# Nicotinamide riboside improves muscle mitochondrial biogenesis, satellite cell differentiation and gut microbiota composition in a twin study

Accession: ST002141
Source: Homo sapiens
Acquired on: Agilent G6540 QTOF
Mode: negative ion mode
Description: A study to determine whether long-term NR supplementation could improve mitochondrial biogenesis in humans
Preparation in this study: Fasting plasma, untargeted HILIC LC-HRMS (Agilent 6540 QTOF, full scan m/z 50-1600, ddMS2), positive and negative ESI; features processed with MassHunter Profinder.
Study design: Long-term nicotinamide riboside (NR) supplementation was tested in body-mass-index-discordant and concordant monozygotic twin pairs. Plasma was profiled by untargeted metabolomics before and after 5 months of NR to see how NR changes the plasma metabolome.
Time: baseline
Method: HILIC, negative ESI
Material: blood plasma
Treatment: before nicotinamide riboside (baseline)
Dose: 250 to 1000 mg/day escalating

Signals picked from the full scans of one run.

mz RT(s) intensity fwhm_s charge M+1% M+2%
486.990 272 1.6e3 4 - - -
418.997 272 1.4e3 5 - - -
456.997 272 1.2e3 15 - - -
383.000 272 1.2e3 4 - - -
318.986 273 1.5e3 5 - - -
322.994 273 1.3e3 18 - - -
280.985 273 1.2e3 9 - - -
512.998 273 1.1e3 8 - - -
673.001 273 1.0e3 5 - - -
626.997 273 1.0e3 12 - - -
246.991 273 9.9e2 3 - - -
558.994 273 9.9e2 6 - - -
470.992 273 1.2e3 4 - - -
625.003 273 1.1e3 4 - - -
1472.733 275 1.2e3 9 - - -
589.901 275 9.7e2 13 - - -
1404.745 279 1.0e3 7 - - -
1336.756 281 1.3e3 9 - - -
826.849 281 1.0e3 5 - - -
1268.770 281 1.3e3 7 - - -
962.828 281 1.2e3 9 - - -
894.836 281 1.1e3 12 - - -
1030.814 282 1.4e3 6 2 65 -
826.855 282 1.2e3 11 - - -
420.997 282 1.3e3 12 - - -
380.995 284 1.1e3 8 - - -
458.992 284 1.1e3 9 - - -
384.989 284 1.3e3 3 - - -
580.987 284 1.0e3 6 - - -
324.993 285 1.3e3 11 - - -
268.986 286 1.3e3 13 - - -
366.992 286 1.0e3 8 - - -
472.999 287 1.3e3 13 - - -
356.995 287 1.3e3 15 - - -
674.999 287 1.1e3 29 - - -
709.002 287 1.1e3 54 - - -
530.992 287 1.0e3 15 - - -
306.993 287 1.0e3 9 - - -
417.000 287 1.0e3 6 - - -
350.991 287 1.3e3 8 - - -
394.982 287 1.2e3 7 - - -
438.996 287 1.1e3 17 - - -
376.993 288 1.6e3 13 - - -
544.987 288 1.1e3 14 - - -
354.989 288 1.0e3 13 - - -
418.993 289 1.5e3 9 - - -
344.982 289 1.3e3 5 - - -
368.988 289 1.1e3 18 - - -
578.868 289 1.1e3 12 - - -
268.990 290 1.4e3 4 - - -
454.995 290 1.1e3 11 - - -
444.990 290 1.1e3 10 - - -
314.992 290 1.0e3 9 - - -
424.990 290 9.8e2 10 - - -
386.993 290 9.7e2 7 - - -
470.992 290 1.4e3 16 - - -
646.854 290 1.3e3 7 - - -
450.996 290 1.2e3 13 - - -
406.993 291 1.3e3 13 - - -
350.994 291 1.1e3 11 - - -
603.000 291 1.1e3 29 - - -
400.991 291 1.1e3 13 - - -
262.994 291 1.0e3 9 - - -
302.987 291 1.0e3 13 - - -
458.989 291 9.8e2 4 - - -
230.987 292 1.4e3 13 - - -
505.002 292 1.1e3 6 - - -
134.866 292 1.0e3 8 - - -
568.995 292 1.0e3 7 - - -
582.992 292 9.9e2 6 - - -
294.985 293 1.6e3 15 - - -
408.997 293 1.1e3 9 - - -
679.001 293 1.1e3 35 - - -
508.991 293 1.1e3 21 - - -
494.987 293 1.0e3 9 - - -
488.994 293 1.0e3 15 - - -
448.998 293 1.0e3 6 - - -
605.000 293 1.0e3 14 - - -
721.001 293 9.9e2 12 - - -
502.996 293 1.1e3 16 - - -
416.993 295 1.3e3 9 - - -
522.999 295 1.2e3 20 - - -
829.008 295 1.0e3 7 - - -
242.988 295 9.9e2 26 - - -
504.995 295 1.2e3 6 - - -
402.999 295 1.2e3 3 - - -
434.993 295 1.0e3 10 - - -
482.999 296 1.1e3 18 - - -
316.989 296 1.1e3 15 - - -
474.995 296 1.0e3 14 - - -
446.998 296 9.8e2 16 - - -
637.005 296 1.3e3 3 - - -
392.979 296 1.2e3 3 - - -
569.009 296 1.1e3 9 - - -
296.998 296 1.0e3 4 - - -
398.999 296 9.9e2 9 - - -
514.997 297 1.5e3 37 - - -
414.992 297 1.1e3 10 - - -
422.999 297 1.1e3 18 - - -
704.996 298 1.3e3 10 - - -
538.995 298 1.2e3 45 - - -
570.997 298 1.1e3 9 - - -
406.989 298 1.1e3 9 - - -
501.000 299 1.3e3 6 - - -
518.997 299 1.1e3 48 - - -
256.988 300 1.2e3 12 - - -
270.046 300 9.9e2 3 - - -
314.991 300 1.4e3 29 - - -
316.947 300 1.3e3 12 - - -
346.994 300 1.2e3 23 - - -
342.988 300 1.1e3 19 - - -
597.003 300 1.1e3 6 - - -
406.996 300 1.1e3 7 - - -
651.001 300 1.1e3 9 - - -
667.001 300 1.1e3 22 - - -
322.995 301 1.4e3 50 - - -
498.999 301 1.4e3 24 - - -
338.994 301 1.4e3 20 - - -
356.995 301 1.4e3 4 - - -
432.998 301 1.3e3 45 - - -
438.992 301 1.2e3 17 - - -
529.001 301 1.2e3 23 - - -
500.994 301 1.1e3 19 - - -
290.995 301 1.0e3 9 - - -
402.993 301 1.0e3 3 - - -
428.997 301 9.9e2 13 - - -
444.982 301 1.5e3 7 - - -
418.992 301 1.3e3 17 - - -
551.002 301 1.3e3 8 - - -
530.997 301 1.2e3 32 - - -
382.995 301 1.1e3 31 - - -
542.997 301 1.1e3 13 - - -
340.994 301 1.1e3 6 - - -
154.974 301 1.0e3 4 - - -
520.993 301 1.0e3 29 - - -
567.000 301 1.0e3 11 - - -
434.997 301 1.0e3 4 - - -
608.995 301 1.0e3 2 - - -
600.996 301 1.0e3 22 - - -
642.993 301 1.0e3 21 - - -
442.996 301 9.8e2 18 - - -
733.001 301 9.8e2 26 - - -
512.999 301 9.8e2 21 - - -
672.998 301 9.6e2 24 - - -
344.987 302 1.4e3 24 - - -
318.988 302 1.4e3 29 - - -
468.996 302 1.3e3 7 - - -
452.998 302 1.3e3 24 - - -
554.998 302 1.3e3 24 - - -
340.999 302 1.3e3 8 - - -
719.006 302 1.2e3 13 - - -
455.001 302 1.2e3 4 - - -
496.996 302 1.2e3 36 - - -
598.997 302 1.2e3 26 - - -
400.992 302 1.1e3 4 - - -
448.996 302 1.1e3 7 - - -
548.994 302 1.1e3 8 - - -
228.992 302 1.1e3 23 - - -
405.000 302 1.0e3 16 - - -
743.000 302 1.0e3 29 - - -
304.991 302 1.0e3 6 - - -
587.001 302 1.0e3 9 - - -
647.001 302 9.9e2 26 - - -
699.000 302 9.6e2 20 - - -
336.992 303 1.4e3 30 - - -
472.992 303 1.1e3 10 - - -
536.996 303 1.1e3 6 - - -
487.004 303 1.1e3 5 - - -
583.001 303 1.1e3 9 - - -
352.994 303 1.0e3 12 - - -
568.998 303 1.0e3 22 - - -
532.997 303 1.0e3 29 - - -
604.999 303 1.2e3 20 - - -
308.996 303 1.2e3 5 - - -
368.994 303 1.2e3 10 - - -
259.001 303 1.1e3 13 - - -
810.998 303 1.0e3 23 - - -
402.996 304 1.1e3 6 - - -
456.994 304 1.1e3 21 - - -
827.002 304 1.2e3 12 - - -
588.994 304 1.1e3 43 - - -
436.992 305 1.3e3 31 - - -
695.001 306 1.1e3 12 - - -
494.995 306 1.0e3 4 - - -
348.996 306 9.7e2 5 - - -
579.001 306 1.1e3 27 - - -
686.996 306 1.0e3 9 - - -
540.994 307 1.2e3 34 - - -
596.998 307 1.0e3 14 - - -
392.988 307 1.0e3 6 - - -
534.997 307 1.2e3 34 - - -
707.000 308 9.8e2 61 - - -
338.990 309 1.5e3 6 - - -
420.997 309 1.2e3 28 - - -
240.990 309 1.2e3 5 - - -
711.002 309 1.0e3 43 - - -
508.994 309 1.0e3 9 - - -
594.989 309 1.1e3 17 - - -
601.003 309 1.1e3 8 - - -
396.989 309 1.0e3 8 - - -
